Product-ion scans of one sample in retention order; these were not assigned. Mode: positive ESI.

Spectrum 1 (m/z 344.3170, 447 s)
mass/charge         Relative intensity
344.317             1.000
300.291             0.344
282.279             0.195
301.292             0.077
88.073              0.072
283.283             0.035
270.280             0.032
264.271             0.020
326.305             0.015
254.289             0.015
265.253             0.014
252.269             0.014

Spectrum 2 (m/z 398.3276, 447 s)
mass/charge         Relative intensity
398.328             1.000
85.026              0.337
296.294             0.053
339.254             0.032
237.220             0.024
144.102             0.022
153.165             0.016
396.338             0.016
125.096             0.015
95.082              0.014
97.063              0.014
363.259             0.012
378.328             0.012
396.104             0.012
119.083             0.012
249.166             0.012
340.180             0.011
135.114             0.011

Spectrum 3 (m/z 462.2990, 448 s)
mass/charge         Relative intensity
462.300             1.000
290.284             0.266
308.297             0.126
388.264             0.058
444.291             0.054
291.286             0.038
173.019             0.029
247.245             0.025
299.265             0.021
309.301             0.020
149.095             0.019
98.094              0.019
198.052             0.018
123.117             0.018
304.172             0.018
443.318             0.018
180.178             0.018
178.157             0.017

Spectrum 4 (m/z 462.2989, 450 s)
mass/charge         Relative intensity
462.299             1.000
290.284             0.332
308.297             0.116
444.289             0.074
388.261             0.062
291.297             0.054
247.242             0.040
142.027             0.033
177.165             0.025
309.298             0.024
135.120             0.020
149.097             0.019
292.284             0.018
189.133             0.017
155.011             0.017
147.119             0.015
156.016             0.014
98.980              0.014

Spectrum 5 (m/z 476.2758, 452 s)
mass/charge         Relative intensity
476.276             1.000
433.232             0.854
313.275             0.259
415.227             0.141
434.234             0.138
473.271             0.091
314.272             0.086
308.944             0.079
473.759             0.059
210.965             0.057
416.226             0.056
299.261             0.055
195.001             0.052
136.933             0.050
449.202             0.047
454.298             0.046
452.250             0.040
474.392             0.039

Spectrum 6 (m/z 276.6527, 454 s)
mass/charge         Relative intensity
269.977             1.000
184.074             0.918
256.019             0.781
107.092             0.740
268.145             0.603
244.955             0.534
213.965             0.479
79.053              0.466
180.928             0.466
237.991             0.452
240.104             0.452
192.930             0.425
185.082             0.411
195.946             0.411
158.036             0.397
210.965             0.397
137.131             0.384
251.903             0.384

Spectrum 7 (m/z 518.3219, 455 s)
mass/charge         Relative intensity
518.322             1.000
459.248             0.569
104.106             0.312
515.315             0.245
515.817             0.134
460.251             0.130
313.275             0.087
146.981             0.068
86.094              0.045
516.316             0.044
478.330             0.033
184.073             0.027
105.108             0.020

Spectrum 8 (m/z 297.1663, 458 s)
mass/charge         Relative intensity
239.239             1.000
256.004             0.971
277.154             0.827
196.930             0.489
294.144             0.475
237.987             0.460
184.074             0.410
240.100             0.410
123.114             0.345
185.078             0.309
284.732             0.302
81.068              0.295
158.040             0.295
206.923             0.295
257.004             0.295
269.971             0.281
118.919             0.259
222.954             0.259

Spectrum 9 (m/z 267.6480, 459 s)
mass/charge         Relative intensity
184.073             1.000
104.105             0.469
118.918             0.309
131.001             0.302
112.990             0.294
162.944             0.294
167.044             0.286
198.967             0.221
180.959             0.214
236.987             0.214
213.961             0.195
228.966             0.187
240.099             0.183
124.997             0.168
192.955             0.130
139.031             0.126
231.132             0.126
86.093              0.122

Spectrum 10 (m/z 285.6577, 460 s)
mass/charge         Relative intensity
277.161             1.000
112.989             0.545
268.295             0.491
269.304             0.406
109.100             0.376
184.073             0.358
118.918             0.339
237.997             0.291
283.852             0.267
210.965             0.236
180.962             0.218
279.877             0.212
149.033             0.206
172.952             0.206
175.116             0.188
282.903             0.188
139.034             0.182
192.957             0.182

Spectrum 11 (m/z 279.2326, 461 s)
mass/charge         Relative intensity
279.235             1.000
95.083              0.570
240.102             0.498
81.068              0.482
209.155             0.237
184.073             0.185
137.131             0.149
268.143             0.145
259.151             0.143
133.099             0.122
228.984             0.122
86.094              0.120
151.147             0.115
120.085             0.097
177.126             0.088
109.099             0.086
195.134             0.082
131.002             0.081

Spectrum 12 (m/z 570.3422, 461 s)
mass/charge         Relative intensity
570.343             1.000
516.310             0.841
568.336             0.503
184.073             0.481
158.081             0.480
122.058             0.360
517.311             0.330
176.091             0.323
509.260             0.289
220.037             0.263
534.318             0.178
276.061             0.146
438.300             0.141
552.331             0.125
104.105             0.121
140.068             0.119
185.077             0.083
518.319             0.083

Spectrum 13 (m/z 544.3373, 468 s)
mass/charge         Relative intensity
544.338             1.000
485.265             0.700
104.105             0.390
486.268             0.199
184.073             0.147
146.981             0.100
339.288             0.097
541.339             0.057
86.094              0.055
541.832             0.030
487.266             0.022

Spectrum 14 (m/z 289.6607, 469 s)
mass/charge         Relative intensity
256.002             1.000
240.100             0.684
274.012             0.426
188.926             0.348
196.932             0.303
170.913             0.284
227.051             0.284
280.108             0.271
275.750             0.264
155.055             0.258
95.082              0.252
102.089             0.252
259.121             0.252
184.070             0.245
237.993             0.245
257.003             0.245
104.103             0.239
130.028             0.232

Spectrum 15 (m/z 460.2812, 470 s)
mass/charge         Relative intensity
460.282             1.000
417.236             0.373
418.243             0.080
176.992             0.076
399.227             0.049
337.268             0.042
120.965             0.039
284.295             0.038
444.315             0.029
331.224             0.028
392.762             0.027
119.084             0.025
145.992             0.024
171.117             0.024
419.253             0.023
295.198             0.023
295.352             0.022
147.084             0.022

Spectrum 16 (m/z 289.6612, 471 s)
mass/charge         Relative intensity
196.929             1.000
240.098             0.838
256.003             0.798
184.073             0.717
252.956             0.606
83.083              0.576
188.923             0.525
238.997             0.505
128.990             0.455
252.023             0.455
274.021             0.434
244.945             0.404
178.920             0.384
134.985             0.344
146.018             0.344
237.989             0.344
144.065             0.323
251.088             0.323

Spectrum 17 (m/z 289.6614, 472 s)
mass/charge         Relative intensity
240.100             1.000
256.008             0.689
281.164             0.682
226.950             0.599
124.999             0.591
214.943             0.523
81.069              0.386
274.003             0.379
237.994             0.303
259.139             0.295
270.962             0.295
265.258             0.288
162.941             0.280
276.145             0.265
149.134             0.258
95.082              0.250
137.138             0.250
219.216             0.242

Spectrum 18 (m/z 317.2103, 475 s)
mass/charge         Relative intensity
317.206             1.000
297.181             0.057
215.117             0.051
244.065             0.049
283.244             0.049
300.303             0.048
110.104             0.047
296.699             0.047
315.307             0.044
225.220             0.041
75.035              0.040
252.131             0.040
282.287             0.040
147.115             0.038
233.226             0.037
305.684             0.037
203.061             0.036
272.069             0.036

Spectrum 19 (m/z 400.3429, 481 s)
mass/charge         Relative intensity
400.343             1.000
85.027              0.251
341.270             0.061
144.101             0.022
239.238             0.014
86.030              0.011
283.264             0.010
339.220             0.010
199.071             0.009
95.085              0.008

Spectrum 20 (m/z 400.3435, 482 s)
mass/charge         Relative intensity
400.343             1.000
85.027              0.253
341.270             0.055
144.101             0.018
239.236             0.016
86.030              0.014
342.271             0.011

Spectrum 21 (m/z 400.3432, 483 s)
mass/charge         Relative intensity
400.343             1.000
85.026              0.202
341.269             0.046
144.100             0.020
239.238             0.012
342.273             0.008
86.030              0.007
257.249             0.007

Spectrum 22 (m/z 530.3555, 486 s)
mass/charge         Relative intensity
530.357             1.000
471.283             0.589
339.291             0.418
528.343             0.304
473.256             0.283
104.105             0.234
472.291             0.212
142.027             0.157
527.339             0.152
195.003             0.124
146.985             0.122
116.072             0.120
342.309             0.089
527.375             0.085
528.386             0.085
237.114             0.079
469.279             0.079
175.072             0.072

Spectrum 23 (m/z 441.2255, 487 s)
mass/charge         Relative intensity
441.226             1.000
158.091             0.032
83.084              0.027
175.126             0.024
95.083              0.017
140.066             0.017
404.324             0.017
266.292             0.016
267.280             0.016
300.147             0.016
223.167             0.015
112.083             0.014
382.332             0.014
424.352             0.014
213.227             0.012
203.029             0.012
271.763             0.012
399.299             0.012

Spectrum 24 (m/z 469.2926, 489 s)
mass/charge         Relative intensity
155.010             1.000
469.293             0.826
229.047             0.705
173.022             0.339
395.257             0.214
98.982              0.207
297.281             0.101
466.321             0.070
83.082              0.056
230.050             0.047
428.216             0.043
97.099              0.043
221.224             0.036

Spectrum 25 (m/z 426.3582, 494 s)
mass/charge         Relative intensity
426.359             1.000
85.026              0.230
367.281             0.024
144.102             0.024
97.099              0.014
265.255             0.013
424.341             0.009
191.178             0.009
247.240             0.008
149.100             0.007

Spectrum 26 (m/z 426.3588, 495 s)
mass/charge         Relative intensity
426.359             1.000
85.027              0.139
367.284             0.021
144.101             0.012
135.117             0.006

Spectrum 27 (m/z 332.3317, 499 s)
mass/charge         Relative intensity
332.332             1.000
240.268             0.282
91.052              0.122
241.272             0.032
245.945             0.029
290.685             0.024
313.270             0.023
116.971             0.020
132.083             0.020
310.211             0.020
323.164             0.020
308.664             0.020
148.086             0.019
150.043             0.019
129.075             0.018
81.074              0.017
167.043             0.017
181.025             0.017

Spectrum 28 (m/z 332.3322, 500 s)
mass/charge         Relative intensity
332.332             1.000
240.269             0.166
91.052              0.115
330.338             0.040
240.099             0.035
272.190             0.026
267.280             0.022
283.964             0.020
97.103              0.019
263.136             0.018
299.674             0.018
203.141             0.017
245.947             0.017
81.067              0.016
312.024             0.015
330.257             0.015
287.691             0.015
85.098              0.014

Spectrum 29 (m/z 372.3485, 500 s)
mass/charge         Relative intensity
372.348             1.000
328.322             0.445
310.308             0.282
311.317             0.113
298.312             0.105
88.074              0.100
329.325             0.065
355.289             0.055
337.247             0.053
328.269             0.047
147.117             0.045
223.180             0.044
280.296             0.042
263.932             0.040
293.303             0.040
296.292             0.040
85.067              0.037
91.055              0.037

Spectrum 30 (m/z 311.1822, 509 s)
mass/charge         Relative intensity
291.169             1.000
299.676             0.793
95.083              0.759
252.952             0.741
237.995             0.715
226.946             0.621
290.153             0.561
271.982             0.535
184.074             0.483
213.956             0.483
139.148             0.466
196.930             0.466
272.998             0.448
99.115              0.440
256.006             0.396
299.162             0.388
247.242             0.371
277.155             0.354

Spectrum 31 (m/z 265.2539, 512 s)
mass/charge         Relative intensity
265.254             1.000
247.247             0.215
137.130             0.184
97.101              0.172
129.075             0.141
202.129             0.133
163.148             0.125
247.228             0.113
95.085              0.105
221.016             0.105
149.132             0.102
97.062              0.094
177.161             0.090
259.137             0.082
262.947             0.070
79.055              0.062
93.068              0.062

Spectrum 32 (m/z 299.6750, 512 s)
mass/charge         Relative intensity
299.679             1.000
291.170             0.960
184.073             0.612
158.036             0.232
167.046             0.228
282.163             0.228
192.956             0.219
296.056             0.210
86.098              0.188
280.226             0.179
240.102             0.165
290.903             0.165
130.999             0.152
247.256             0.152
95.089              0.143
206.941             0.143
290.877             0.138
198.946             0.134

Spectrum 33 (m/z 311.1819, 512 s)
mass/charge         Relative intensity
256.002             1.000
184.074             0.929
292.262             0.602
95.085              0.593
85.099              0.558
291.169             0.496
240.104             0.487
267.270             0.469
196.930             0.434
239.208             0.416
296.135             0.416
163.148             0.389
292.679             0.381
237.990             0.372
239.274             0.363
265.253             0.363
309.149             0.363
172.120             0.354

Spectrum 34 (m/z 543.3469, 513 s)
mass/charge         Relative intensity
487.279             1.000
104.105             0.487
543.349             0.313
488.284             0.188
341.305             0.144
146.981             0.138
86.094              0.080
342.313             0.041
184.073             0.037
541.332             0.031

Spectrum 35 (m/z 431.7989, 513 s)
mass/charge         Relative intensity
431.799             1.000
184.075             0.271
104.105             0.135
323.231             0.133
86.095              0.117
134.027             0.116
397.295             0.113
136.932             0.109
210.973             0.109
429.298             0.100
339.215             0.098
291.170             0.097
341.230             0.096
299.672             0.087
357.228             0.072
125.000             0.071
282.166             0.067
321.200             0.067

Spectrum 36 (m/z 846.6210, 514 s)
mass/charge         Relative intensity
546.354             1.000
547.356             0.223
487.281             0.213
488.283             0.101
104.104             0.075
341.310             0.066
548.358             0.041

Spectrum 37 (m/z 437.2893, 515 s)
mass/charge         Relative intensity
437.288             1.000
340.319             0.261
283.261             0.159
417.295             0.059
300.291             0.057
335.191             0.042
383.296             0.042
117.070             0.040
140.073             0.033
175.117             0.032
341.285             0.032
289.094             0.030
401.313             0.030
284.269             0.029
157.102             0.028
250.191             0.028
315.232             0.028
419.328             0.028

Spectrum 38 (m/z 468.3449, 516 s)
mass/charge         Relative intensity
468.346             1.000
425.301             0.354
466.329             0.188
450.338             0.135
133.083             0.069
155.010             0.067
294.319             0.051
426.304             0.046
283.175             0.045
465.362             0.039
451.344             0.038
89.057              0.037
142.026             0.033
124.013             0.033
466.386             0.032
184.082             0.029
327.321             0.029
407.298             0.025

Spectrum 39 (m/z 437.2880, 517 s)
mass/charge         Relative intensity
437.287             1.000
340.325             0.122
417.306             0.098
385.314             0.068
283.259             0.053
435.305             0.051
435.277             0.049
175.148             0.048
419.315             0.047
117.068             0.043
335.188             0.040
417.271             0.039
420.318             0.038
391.216             0.036
177.126             0.033
423.346             0.031
339.295             0.030
165.087             0.030

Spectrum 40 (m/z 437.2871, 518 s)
mass/charge         Relative intensity
437.286             1.000
340.323             0.109
335.191             0.104
386.303             0.069
283.263             0.068
385.321             0.067
419.326             0.062
317.169             0.059
391.216             0.059
421.339             0.051
135.120             0.047
435.271             0.044
435.328             0.042
95.083              0.041
187.149             0.040
166.095             0.038
311.256             0.038
283.215             0.037

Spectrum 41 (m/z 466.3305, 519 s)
mass/charge         Relative intensity
466.331             1.000
294.317             0.255
312.328             0.078
295.319             0.055
448.320             0.039
425.303             0.038
392.293             0.029
155.011             0.028
450.333             0.024
423.289             0.024
313.332             0.018
198.053             0.016
449.322             0.009
142.025             0.009
426.307             0.008

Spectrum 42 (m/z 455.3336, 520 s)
mass/charge         Relative intensity
455.334             1.000
115.037             0.072
453.375             0.067
229.154             0.050
290.693             0.043
126.021             0.037
185.099             0.037
221.200             0.035
380.308             0.034
437.345             0.034
452.376             0.034
367.211             0.033
453.421             0.032
155.106             0.030
452.314             0.030
121.070             0.029
184.036             0.029
401.337             0.029

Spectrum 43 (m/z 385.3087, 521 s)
mass/charge         Relative intensity
145.094             1.000
235.169             0.750
263.205             0.732
320.690             0.696
321.260             0.696
101.059             0.678
243.211             0.661
188.096             0.625
134.103             0.572
149.132             0.572
324.322             0.572
383.747             0.572
196.107             0.554
215.193             0.554
253.920             0.554
351.238             0.554
137.093             0.536
367.319             0.536

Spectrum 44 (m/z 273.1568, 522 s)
mass/charge         Relative intensity
136.931             1.000
154.941             0.587
239.151             0.548
172.957             0.492
210.968             0.365
118.918             0.333
237.240             0.317
133.042             0.278
198.070             0.278
220.031             0.278
263.992             0.254
242.145             0.238
271.161             0.230
190.963             0.222
232.139             0.222
148.116             0.182
218.059             0.175
208.972             0.143

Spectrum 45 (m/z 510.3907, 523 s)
mass/charge         Relative intensity
510.393             1.000
104.106             0.337
184.074             0.199
508.349             0.073
124.999             0.073
367.326             0.072
341.304             0.070
508.384             0.059
348.242             0.041
86.095              0.038
105.109             0.037
507.332             0.026
507.372             0.025
142.023             0.024
491.369             0.022
223.170             0.020
490.336             0.019
230.133             0.018

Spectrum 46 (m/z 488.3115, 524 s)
mass/charge         Relative intensity
488.312             1.000
445.268             0.435
485.321             0.168
176.993             0.056
446.269             0.054
427.259             0.053
428.264             0.052
486.332             0.039
294.305             0.035
262.152             0.034
120.963             0.032
365.301             0.029
469.335             0.027
441.279             0.026
149.130             0.025
183.100             0.025
445.203             0.024
471.340             0.024

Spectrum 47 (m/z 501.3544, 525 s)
mass/charge         Relative intensity
501.356             1.000
499.373             0.055
499.320             0.053
119.083             0.019
187.099             0.018
313.269             0.016
231.112             0.014
165.055             0.013
320.185             0.013
349.253             0.013
429.327             0.013
414.854             0.012
437.293             0.011
462.285             0.011
483.348             0.011
265.162             0.010
318.168             0.010
349.272             0.010

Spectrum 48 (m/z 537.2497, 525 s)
mass/charge         Relative intensity
537.251             1.000
340.320             0.389
283.264             0.122
478.243             0.096
419.222             0.091
184.071             0.073
534.396             0.066
123.116             0.063
405.202             0.060
517.384             0.060
393.337             0.058
535.313             0.057
535.396             0.055
479.231             0.053
249.185             0.042
302.161             0.037
141.067             0.035
195.006             0.034

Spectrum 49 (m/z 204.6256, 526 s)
mass/charge         Relative intensity
131.000             1.000
149.013             0.542
193.112             0.418
95.085              0.239
181.982             0.139
194.116             0.114
164.124             0.109
81.067              0.104
126.134             0.099
83.079              0.095
167.018             0.080
132.867             0.055

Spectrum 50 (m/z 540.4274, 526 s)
mass/charge         Relative intensity
540.427             1.000
340.322             0.655
283.264             0.260
537.250             0.202
123.117             0.142
341.324             0.132
538.255             0.081
184.074             0.079
538.386             0.059
478.236             0.036
284.272             0.026
366.329             0.026
124.118             0.025

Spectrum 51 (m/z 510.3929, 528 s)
mass/charge         Relative intensity
510.393             1.000
508.377             0.618
104.106             0.562
184.074             0.388
124.999             0.121
341.308             0.077
86.095              0.074
181.025             0.060
240.097             0.049
166.065             0.042
271.164             0.031
142.026             0.031
239.183             0.030
507.372             0.029
277.216             0.028
391.263             0.026
471.341             0.026
317.249             0.025

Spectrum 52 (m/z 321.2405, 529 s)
mass/charge         Relative intensity
321.242             1.000
305.247             0.162
319.243             0.090
207.174             0.061
118.060             0.056
275.199             0.049
94.069              0.047
96.086              0.046
227.113             0.046
149.092             0.044
205.160             0.043
301.136             0.041
179.119             0.040
298.177             0.040
301.682             0.040
107.081             0.038
298.759             0.038
274.015             0.037

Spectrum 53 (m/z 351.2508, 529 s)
mass/charge         Relative intensity
351.253             1.000
349.242             0.110
82.072              0.051
237.226             0.050
349.312             0.047
332.688             0.039
279.232             0.037
297.173             0.037
89.055              0.034
85.994              0.031
131.086             0.030
163.112             0.030
239.119             0.030
321.691             0.029
331.276             0.029
303.240             0.028
309.188             0.028
129.098             0.027

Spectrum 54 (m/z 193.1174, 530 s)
mass/charge         Relative intensity
193.118             1.000
149.009             0.756
184.118             0.528
95.082              0.358
135.096             0.285
152.079             0.236
185.110             0.195
121.105             0.187
135.042             0.179
146.168             0.171
153.119             0.171
172.971             0.163
134.080             0.154
135.031             0.154
81.066              0.146
177.103             0.138

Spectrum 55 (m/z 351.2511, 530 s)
mass/charge         Relative intensity
351.252             1.000
349.250             0.153
209.125             0.041
348.744             0.039
349.183             0.039
135.119             0.037
348.426             0.036
176.148             0.036
147.064             0.031
334.216             0.030
313.190             0.029
298.706             0.026
212.030             0.026
310.708             0.026
134.993             0.024
306.230             0.024
315.237             0.024
174.993             0.023

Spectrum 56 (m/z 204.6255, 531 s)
mass/charge         Relative intensity
193.117             1.000
131.000             0.466
149.013             0.351
167.023             0.215
184.116             0.167
202.118             0.108
135.116             0.058
150.014             0.050
148.935             0.044
97.101              0.043
121.102             0.042
132.004             0.041
147.084             0.041
81.067              0.039
98.102              0.037
95.051              0.036
140.047             0.036
84.086              0.034

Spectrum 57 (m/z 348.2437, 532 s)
mass/charge         Relative intensity
348.244             1.000
311.190             0.313
329.201             0.148
293.176             0.136
311.255             0.126
237.221             0.095
312.192             0.076
230.137             0.073
223.055             0.062
149.011             0.061
327.164             0.045
193.118             0.044
346.247             0.042
309.182             0.038
219.208             0.034
329.277             0.034
294.181             0.033
313.202             0.032

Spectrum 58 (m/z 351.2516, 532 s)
mass/charge         Relative intensity
351.252             1.000
349.250             0.151
149.011             0.053
348.750             0.043
312.194             0.040
349.744             0.031
207.207             0.026
349.186             0.022
332.754             0.021
345.218             0.021
334.220             0.020
103.056             0.020
317.183             0.020
270.176             0.019
325.936             0.019
134.087             0.019
251.190             0.017
331.183             0.017

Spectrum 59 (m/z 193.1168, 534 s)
mass/charge         Relative intensity
135.043             1.000
167.023             0.853
193.118             0.853
136.122             0.456
176.976             0.412
146.019             0.382
135.119             0.368
132.038             0.338
137.956             0.338
131.003             0.323
165.111             0.265

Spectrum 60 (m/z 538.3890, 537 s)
mass/charge         Relative intensity
538.390             1.000
184.074             0.815
535.304             0.370
104.106             0.246
536.405             0.212
536.307             0.100
341.302             0.066
520.382             0.062
535.393             0.050
86.094              0.047
109.100             0.046
125.000             0.046
501.400             0.045
195.007             0.043
258.109             0.043
176.992             0.041
133.099             0.037
131.082             0.031

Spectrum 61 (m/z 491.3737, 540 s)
mass/charge         Relative intensity
320.335             1.000
473.363             0.830
491.380             0.795
489.349             0.739
341.305             0.659
475.383             0.659
474.371             0.625
488.358             0.443
184.073             0.438
251.200             0.415
223.168             0.392
161.099             0.369
221.156             0.358
133.098             0.335
83.082              0.307
135.080             0.307
169.101             0.307
98.982              0.301

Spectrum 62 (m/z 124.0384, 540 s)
mass/charge         Relative intensity
124.038             1.000
115.961             0.079
80.049              0.063

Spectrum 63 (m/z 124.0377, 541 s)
mass/charge         Relative intensity
124.039             1.000
124.087             0.894
123.082             0.093
123.053             0.083
123.966             0.033

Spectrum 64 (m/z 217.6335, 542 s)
mass/charge         Relative intensity
206.126             1.000
149.012             0.641
131.002             0.580
197.122             0.558
167.022             0.322
81.068              0.131
83.082              0.075
93.066              0.067
132.005             0.067
123.114             0.063
137.135             0.063
215.126             0.058
135.114             0.055
119.075             0.047
198.111             0.047
95.090              0.045
161.137             0.044
189.164             0.041

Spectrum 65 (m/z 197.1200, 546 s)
mass/charge         Relative intensity
131.000             1.000
149.011             0.730
167.025             0.528
81.068              0.372
95.084              0.354
83.082              0.181
121.090             0.174
150.084             0.160
112.988             0.135
111.077             0.124
132.006             0.121
153.171             0.117
105.071             0.110
109.102             0.106
97.099              0.099
86.971              0.096
123.113             0.096
99.083              0.092

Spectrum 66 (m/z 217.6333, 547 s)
mass/charge         Relative intensity
206.124             1.000
197.122             0.749
131.000             0.575
149.012             0.501
167.021             0.155
81.067              0.094
95.083              0.091
112.988             0.080
183.116             0.074
215.127             0.074
123.113             0.061
107.084             0.056
109.097             0.054
149.133             0.052
105.071             0.051
97.099              0.050
198.135             0.049
132.001             0.043

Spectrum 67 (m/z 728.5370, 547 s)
mass/charge         Relative intensity
377.267             1.000
374.259             0.424
551.398             0.264
374.762             0.227
378.270             0.208
551.900             0.208
552.400             0.066
375.260             0.057
243.145             0.055
337.205             0.042
131.001             0.030

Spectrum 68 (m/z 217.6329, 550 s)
mass/charge         Relative intensity
197.120             1.000
206.126             0.866
131.000             0.397
149.012             0.346
167.023             0.126
109.100             0.110
81.067              0.103
95.084              0.088
135.117             0.066
198.119             0.063
165.134             0.040
79.053              0.039
132.004             0.037
123.117             0.036
82.068              0.034
183.110             0.033
197.817             0.033

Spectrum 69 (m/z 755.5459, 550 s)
mass/charge         Relative intensity
401.267             1.000
184.074             0.636
377.266             0.281
402.268             0.210
378.269             0.100
398.259             0.071
386.259             0.055
563.402             0.050
575.399             0.048
576.903             0.046
575.901             0.042
337.204             0.031
577.413             0.031

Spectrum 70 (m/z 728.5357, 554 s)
mass/charge         Relative intensity
377.267             1.000
374.259             0.414
551.398             0.255
374.761             0.195
551.900             0.177
378.270             0.173
337.205             0.073
552.401             0.064
375.262             0.052
319.195             0.048

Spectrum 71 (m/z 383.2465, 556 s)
mass/charge         Relative intensity
263.235             1.000
335.168             0.944
336.169             0.402
264.243             0.376
337.273             0.340
245.228             0.284
353.176             0.219
333.154             0.212
261.223             0.186
179.178             0.180
246.236             0.180
383.245             0.180
109.098             0.177
381.275             0.177
151.152             0.163
349.266             0.157
202.037             0.144
251.208             0.141

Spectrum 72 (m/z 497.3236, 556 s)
mass/charge         Relative intensity
155.010             1.000
497.327             0.901
229.046             0.468
173.021             0.402
140.068             0.281
98.983              0.251
325.310             0.120
97.099              0.089
479.325             0.089
184.072             0.086
121.103             0.084
459.371             0.073
331.171             0.072
95.082              0.067
123.113             0.062
249.255             0.062
495.344             0.062
495.309             0.057

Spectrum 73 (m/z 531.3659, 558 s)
mass/charge         Relative intensity
531.367             1.000
529.350             0.645
481.376             0.053
529.435             0.051
511.343             0.046
251.209             0.043
191.107             0.039
289.212             0.038
528.299             0.033
334.212             0.033
394.277             0.033
164.006             0.032
120.964             0.031
139.069             0.031
207.133             0.030
132.102             0.029
199.149             0.028
109.101             0.027

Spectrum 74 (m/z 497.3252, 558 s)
mass/charge         Relative intensity
155.010             1.000
497.326             0.746
229.048             0.350
173.021             0.239
423.285             0.151
98.982              0.119
325.308             0.089
140.065             0.083
97.098              0.066
83.084              0.057
111.114             0.052
107.085             0.049
495.308             0.046
494.231             0.045
479.323             0.036
251.202             0.036
123.116             0.032
175.145             0.032

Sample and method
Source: Mus musculus
Mass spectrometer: maXis
Study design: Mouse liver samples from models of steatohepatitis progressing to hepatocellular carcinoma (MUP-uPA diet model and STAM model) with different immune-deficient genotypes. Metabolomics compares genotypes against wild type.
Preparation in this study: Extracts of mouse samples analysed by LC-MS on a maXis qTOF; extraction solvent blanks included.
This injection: genotype: Iga knockout; model: MUP-uPA
Title: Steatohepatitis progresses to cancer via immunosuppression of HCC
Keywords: HCC, NAFLD, NASH
